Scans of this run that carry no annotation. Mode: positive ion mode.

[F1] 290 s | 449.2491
93.0725/116
149.0983/111
163.0776/102
175.0725/133
245.1231/109
263.1252/100
351.1805/132
447.2290/335
447.2739/377
449.2516/1000

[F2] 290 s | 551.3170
183.1004/149
236.1140/146
253.1620/156
291.1678/193
307.1485/246
548.3470/149
548.3686/182
549.3005/506
549.3652/384
551.3187/1000

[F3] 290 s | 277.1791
81.0694/812
97.0634/636
99.0787/882
106.0750/683
141.0682/647
149.1349/800
165.0919/1000
237.0973/812
243.1721/565
268.0950/659

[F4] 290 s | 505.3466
195.1491/164
233.1152/221
233.1894/185
261.1111/250
267.1638/242
305.1626/240
317.1690/225
354.1784/233
503.3126/815
505.3498/1000

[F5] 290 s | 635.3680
179.1119/275
189.1107/242
207.0965/260
221.0749/247
363.1688/255
391.2396/230
417.2162/344
519.2893/321
633.3670/439
635.3669/1000

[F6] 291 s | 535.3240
129.0932/174
157.0834/205
227.1284/179
275.1248/171
345.2255/205
373.2226/189
497.3153/170
515.3275/422
533.3046/978
535.3201/1000

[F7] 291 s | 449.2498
179.0667/159
179.1083/190
191.1039/137
193.1235/163
259.1603/220
267.1016/135
327.1252/140
333.1728/140
447.2329/393
449.2483/1000

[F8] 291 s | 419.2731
98.9765/106
173.1320/115
191.0693/152
193.1605/109
200.1146/115
229.1480/108
247.1662/156
371.1037/110
417.2606/486
419.2708/1000

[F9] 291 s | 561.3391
167.1079/165
191.1682/126
317.1740/126
321.1630/127
335.2160/120
445.2522/134
541.3084/194
543.3043/140
559.3269/267
561.3357/1000

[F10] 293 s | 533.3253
139.1125/510
184.0735/599
249.1479/439
251.1248/472
393.2209/539
477.3114/476
515.3058/747
516.3267/424
531.2901/1000
531.3697/617

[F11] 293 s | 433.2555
153.0948/119
161.0991/122
289.2284/97
319.1877/124
365.2270/96
385.1797/99
403.2478/103
417.2206/107
431.2413/301
433.2510/1000

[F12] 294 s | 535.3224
95.0487/101
191.1124/92
267.1544/100
287.1751/88
393.2288/197
516.3140/100
517.2980/113
533.3096/614
533.3759/185
535.3213/1000

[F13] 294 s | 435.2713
181.1372/107
217.1279/88
257.1776/93
293.1664/110
367.1472/80
393.1167/106
403.2443/87
433.2531/544
433.3212/95
435.2676/1000

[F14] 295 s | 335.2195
131.0799/63
159.1173/62
167.1057/122
215.1450/65
247.1660/72
261.1867/87
317.2159/114
319.1884/74
333.2069/167
335.2164/1000

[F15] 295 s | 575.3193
110.1065/343
177.1233/419
227.1286/520
399.2433/391
415.2264/520
557.2924/603
559.2928/352
573.2878/477
573.3462/495
575.3165/1000

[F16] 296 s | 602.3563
125.0928/451
170.1221/409
227.1261/632
228.1273/340
401.2229/273
414.2437/448
419.2430/276
585.3520/401
599.3236/304
602.3563/1000

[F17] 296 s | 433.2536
125.0936/102
135.0875/115
239.0944/139
273.1441/109
333.1542/107
333.2024/114
355.2036/102
399.2524/267
431.2635/245
433.2490/1000

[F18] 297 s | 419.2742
141.0650/81
184.0717/79
187.0718/82
189.1231/80
229.1193/83
229.1416/82
399.1740/87
399.2286/162
417.2495/208
419.2761/1000

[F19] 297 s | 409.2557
123.0429/72
151.1149/130
161.1306/71
167.1006/103
183.1015/71
222.1258/76
234.1168/73
238.1048/72
407.2442/240
409.2561/1000

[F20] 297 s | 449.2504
115.0760/212
127.0772/188
243.1331/244
249.1014/202
257.1394/191
261.1485/264
346.2114/195
361.2339/193
447.2635/402
449.2439/1000

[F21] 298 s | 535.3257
184.0721/300
347.2177/148
393.2328/143
475.2596/163
515.2904/166
532.3146/144
532.3830/139
533.3064/1000
533.3676/149
535.3201/717

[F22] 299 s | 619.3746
227.1297/148
251.1225/172
253.1433/193
267.1618/142
431.2686/131
432.2607/148
583.3549/294
601.3536/226
617.3536/480
619.3716/1000

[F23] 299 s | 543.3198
97.0645/668
139.0772/290
191.0997/363
201.0932/340
219.1505/332
275.1678/355
307.1463/317
381.2247/324
412.2598/293
543.3267/1000

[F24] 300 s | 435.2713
149.1307/76
167.1454/76
177.0927/86
185.0852/72
191.1420/89
208.1448/68
303.1600/82
416.2518/91
433.2503/559
435.2692/1000

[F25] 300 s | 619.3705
267.1586/191
329.9594/162
333.2059/333
349.1984/182
373.2382/158
393.2185/188
599.3309/167
599.3615/199
617.3662/454
619.3770/1000

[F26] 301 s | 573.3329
189.1135/512
227.1290/1000
242.1175/339
243.1265/395
265.1446/411
301.1487/327
327.1716/347
357.2090/327
555.3004/452
556.3146/423

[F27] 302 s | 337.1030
133.0989/49
161.0582/55
193.1043/48
253.1792/98
259.1678/51
277.2219/59
317.2120/54
335.1807/94
335.2177/428
337.1076/1000

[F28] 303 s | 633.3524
125.0939/815
171.1008/484
219.1384/507
227.1262/1000
265.1427/526
332.1855/450
377.1913/972
407.2394/455
445.2374/536
631.3389/953

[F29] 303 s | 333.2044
149.0592/217
153.0901/81
155.1132/76
159.1151/106
184.0723/88
215.1274/93
255.1434/93
269.2256/84
313.2612/83
333.2052/1000

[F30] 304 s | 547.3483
125.0938/437
171.0993/287
189.1110/456
359.2430/357
369.2257/547
387.2391/1000
388.2394/188
529.3421/281
530.3401/264
545.3489/431

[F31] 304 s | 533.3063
99.0459/258
149.0864/246
181.1288/220
245.1371/283
277.1822/230
516.3097/248
531.2782/526
531.3326/281
531.3577/405
533.2983/1000

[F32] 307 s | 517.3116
167.0975/154
193.1172/177
231.1275/154
249.1499/115
276.1656/114
289.1448/154
333.1586/117
501.3233/135
515.2912/481
517.3107/1000

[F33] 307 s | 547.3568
165.0883/161
199.1141/128
233.1094/143
247.1230/128
335.2216/163
429.2619/136
431.2692/125
545.2659/247
545.3446/692
547.3541/1000

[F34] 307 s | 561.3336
109.0633/144
249.1102/114
276.1667/112
363.2195/101
505.2978/159
541.3013/189
558.3790/149
559.3190/328
559.3577/187
561.3361/1000

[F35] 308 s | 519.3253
149.1337/96
179.1386/79
191.1054/97
251.1259/106
292.1679/115
307.1563/77
419.2349/83
503.3099/92
517.3143/532
519.3295/1000

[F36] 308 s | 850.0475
191.1041/105
195.0688/80
227.9187/123
245.9336/84
451.9562/109
675.9725/182
807.9985/1000
809.0063/106
848.4929/97
850.0449/443

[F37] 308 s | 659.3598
126.0985/764
130.0484/583
227.1254/851
245.1365/638
333.1775/638
335.2121/575
347.2626/851
471.2687/701
656.3272/1000
657.3877/937

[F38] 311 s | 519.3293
223.1387/108
233.0759/170
251.1180/225
259.1295/161
309.1618/111
315.1861/199
377.2158/115
503.3126/123
517.3113/627
519.3218/1000

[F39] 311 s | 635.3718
99.0434/390
305.1843/344
335.2168/235
365.1369/259
416.2305/225
419.2319/240
619.3881/220
632.3540/247
633.3714/741
635.3666/1000

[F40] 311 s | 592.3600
164.1207/566
191.1003/536
193.1173/801
349.2083/808
389.2290/542
424.2166/536
557.3391/777
589.3470/1000
589.4164/548
590.3292/759

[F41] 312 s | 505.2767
211.1156/152
293.1730/125
317.1694/1000
318.1751/243
469.3439/135
471.2992/136
486.3362/118
503.3017/498
503.3293/699
505.2737/682

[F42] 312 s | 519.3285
97.0645/104
143.1111/97
183.1044/92
245.1891/101
261.1028/105
313.1797/131
361.2027/122
517.2770/167
517.3138/477
519.3225/1000

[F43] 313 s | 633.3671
149.0890/308
171.1039/362
227.1278/508
271.1240/308
335.1836/408
387.2396/546
437.2047/300
517.2720/369
595.3436/692
631.3775/1000

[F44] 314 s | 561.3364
143.1046/239
177.1270/159
228.1364/177
267.1629/162
299.2570/890
321.2047/221
403.2278/172
541.2955/157
559.3211/544
561.3368/1000

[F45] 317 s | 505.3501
165.0530/80
211.1384/71
227.1215/74
265.1362/76
277.1894/83
359.2154/77
429.2890/78
487.3276/76
503.3345/610
505.3462/1000

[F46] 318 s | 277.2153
95.0482/121
109.1005/131
149.0978/113
173.1343/126
175.1017/135
181.1225/135
197.1248/151
209.0211/105
259.2029/252
277.2115/1000

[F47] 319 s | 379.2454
109.0690/38
123.0817/55
245.1523/39
302.1614/53
317.2148/42
343.2221/55
361.2909/44
363.2566/47
377.2316/124
379.2440/1000

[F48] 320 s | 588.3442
111.0803/428
203.1066/459
205.0449/483
227.1286/384
247.0598/1000
267.1447/418
289.1743/344
325.1380/391
327.1579/398
585.3592/425

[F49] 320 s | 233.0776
143.0883/145
204.1751/34
233.0774/1000

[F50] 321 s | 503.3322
127.0752/166
135.0833/125
171.1079/125
249.1501/125
262.1617/135
275.1711/135
486.3372/158
487.3369/231
501.3190/452
503.3398/1000

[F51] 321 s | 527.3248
99.0419/589
109.1001/753
139.1145/416
143.1088/619
171.1000/437
227.1256/853
259.1318/398
507.3435/385
525.3320/714
527.3278/1000

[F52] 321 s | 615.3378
227.1262/457
239.1266/495
397.2099/471
427.2325/471
579.3038/374
597.3310/556
612.3328/775
613.3384/463
613.4411/364
615.3438/1000

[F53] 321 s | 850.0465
216.9563/119
227.1259/113
411.9419/129
511.2397/112
807.9984/1000
809.0137/406
847.4255/144
847.4738/162
848.4025/113
850.0505/441

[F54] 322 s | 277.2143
95.0820/195
97.0592/195
107.0842/353
133.1054/229
162.1395/271
177.1610/216
241.1910/277
249.2193/253
275.1708/202
277.2113/1000

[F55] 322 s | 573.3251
227.1645/667
261.1104/728
385.2400/1000
387.2404/667
399.2418/891
408.1944/660
415.2260/891
555.3146/932
570.3516/871
571.3169/843

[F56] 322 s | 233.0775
175.1098/107
178.9920/103
193.0764/96
193.1088/143
233.0783/1000

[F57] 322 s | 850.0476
110.0698/75
252.1252/78
661.3285/118
675.9799/184
808.0051/1000
808.9929/114
847.5110/98
848.4285/80
848.4755/178
850.0487/533

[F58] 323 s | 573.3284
213.1135/358
227.1274/795
261.1071/325
337.1013/602
338.1129/343
385.2257/1000
416.2336/404
555.3238/374
556.3221/290
571.3186/459

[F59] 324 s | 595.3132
193.1146/147
212.1333/130
225.1498/139
273.1418/149
283.1491/241
337.1053/257
338.1056/156
407.2029/198
593.3251/395
595.3064/1000

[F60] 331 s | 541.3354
109.0988/533
123.0409/520
125.0943/463
205.1217/512
227.1268/488
245.1379/422
369.2245/1000
399.2404/566
521.3464/582
539.3141/492

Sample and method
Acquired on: maXis
Run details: run type: blank
Project: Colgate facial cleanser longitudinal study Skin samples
